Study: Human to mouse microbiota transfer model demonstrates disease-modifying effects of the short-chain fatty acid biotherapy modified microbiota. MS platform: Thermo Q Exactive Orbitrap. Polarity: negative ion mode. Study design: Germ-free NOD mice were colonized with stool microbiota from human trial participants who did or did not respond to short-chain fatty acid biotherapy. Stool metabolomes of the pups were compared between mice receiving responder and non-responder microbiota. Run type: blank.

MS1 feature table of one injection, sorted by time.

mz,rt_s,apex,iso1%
136.051,3,8.9e4,-
111.056,17,1.4e5,-
92.025,17,1.4e5,-
131.035,17,1.4e5,-
120.057,17,1.4e5,-
148.051,17,1.3e5,-
150.067,17,1.2e5,-
110.036,17,1.1e5,-
133.052,17,1.1e5,-
159.067,17,1.1e5,-
130.041,17,1.1e5,-
122.036,17,1.1e5,-
124.051,17,1.0e5,-
147.067,17,1.0e5,-
121.052,17,9.8e4,-
186.078,17,9.4e4,-
134.036,17,8.9e4,-
138.067,17,8.6e4,-
175.062,17,8.6e4,-
97.041,17,8.5e4,-
118.041,17,8.3e4,-
172.062,17,8.3e4,-
162.067,17,6.8e4,-
189.078,17,6.7e4,-
149.046,17,6.6e4,-
173.082,17,6.3e4,-
198.078,17,6.1e4,-
95.025,17,5.4e4,-
127.051,17,5.2e4,-
210.078,17,3.8e4,-
213.089,17,3.8e4,-
336.888,43,3.8e4,-
132.057,48,8.6e4,-
250.920,58,5.6e4,-
136.051,70,1.3e5,-
91.030,70,1.1e5,-
111.056,70,9.8e4,-
120.057,70,9.3e4,-
133.052,70,9.0e4,-
150.067,70,6.8e4,-
110.036,70,6.8e4,-
177.078,70,4.8e4,-
114.019,70,3.6e4,-
311.891,72,6.1e4,-
122.036,73,7.3e4,-
163.062,76,1.3e5,-
132.057,76,1.2e5,-
136.051,76,1.1e5,-
92.025,76,9.0e4,-
148.052,76,7.8e4,-
138.067,76,7.7e4,-
147.067,76,5.3e4,-
95.025,76,5.3e4,-
149.046,76,3.9e4,-
288.886,80,4.2e4,-
408.854,83,3.9e4,-
121.052,87,4.1e4,-
141.092,89,3.3e4,-
145.051,90,1.1e5,-
136.051,90,7.6e4,-
120.057,90,7.0e4,-
148.051,90,6.3e4,-
130.041,90,4.7e4,-
840.696,103,4.0e4,-
336.888,107,4.1e4,-
132.057,117,8.5e4,-
100.988,117,3.4e4,-
759.421,124,3.5e4,-
107.036,128,1.4e5,-
122.036,128,4.6e4,-
177.077,128,3.7e4,-
197.045,129,3.3e4,-
138.067,130,4.5e4,-
258.909,130,3.5e4,-
121.052,149,4.7e4,-
132.057,159,9.9e4,-
107.036,160,1.3e5,-
138.067,160,6.4e4,-
92.025,160,6.4e4,-
110.036,160,5.8e4,-
107.036,165,1.4e5,-
132.056,165,1.3e5,-
145.051,165,1.0e5,-
136.051,165,9.5e4,-
120.056,165,6.7e4,-
121.052,165,6.3e4,-
148.051,165,5.3e4,-
130.041,165,5.3e4,-
122.036,165,4.8e4,-
162.067,165,3.5e4,-
175.062,165,3.3e4,-
375.869,171,3.6e4,-
170.101,172,4.6e4,-
238.888,176,3.3e4,-
348.882,182,4.3e4,-
666.058,183,9.3e4,50
736.135,184,3.7e4,-
441.202,185,4.7e4,-
1175.770,188,3.7e4,-
489.274,188,3.3e4,-
